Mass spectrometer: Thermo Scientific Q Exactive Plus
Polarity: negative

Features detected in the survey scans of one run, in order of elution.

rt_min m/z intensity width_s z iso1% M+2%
12.43 815.265 3.6e5 2 1 38 -
12.43 771.238 3.5e5 3 - - -
12.43 859.317 3.1e5 2 1 39 -
12.43 511.274 2.6e5 4 1 23 -
12.43 947.357 2.6e5 2 1 50 -
12.43 903.346 2.5e5 2 1 53 -
12.43 991.385 2.3e5 3 - - -
12.43 389.270 2.3e5 3 - - -
12.43 523.311 2.1e5 6 - - -
12.43 1035.413 1.7e5 3 - - -
12.43 463.307 1.6e5 5 - - -
12.43 651.136 1.5e5 4 - - -
12.43 535.202 1.4e5 2 - - -
12.43 377.201 1.2e5 3 - - -
12.43 287.223 1.1e5 11 - - -
12.45 402.287 7.3e5 2 1 22 -
12.45 501.323 5.1e5 3 - - -
12.45 213.186 3.9e5 2 - - -
12.45 523.238 1.2e5 3 - - -
12.45 144.103 1.1e5 3 - - -
12.45 188.093 9.9e4 4 - - -
12.46 305.176 8.0e5 3 - - -
12.46 504.370 4.5e5 3 1 42 -
12.46 351.182 4.0e5 3 - - -
12.46 187.861 2.6e5 6 - - -
12.46 191.108 2.1e5 3 - - -
12.46 507.279 2.0e5 4 - - -
12.46 457.296 1.9e5 3 - - -
12.46 583.293 1.9e5 5 1 26 -
12.46 162.839 1.8e5 10 - - -
12.46 536.360 1.8e5 10 1 42 -
12.46 160.842 1.8e5 10 - - -
12.46 189.858 1.6e5 9 - - -
12.46 355.297 1.5e5 2 - - -
12.46 233.104 1.2e5 2 - - -
12.46 450.290 1.2e5 3 - - -
12.46 507.333 1.1e5 7 1 39 -
12.47 417.096 1.2e6 3 1 15 -
12.47 513.326 6.1e5 6 - - -
12.47 611.380 5.1e5 4 1 34 -
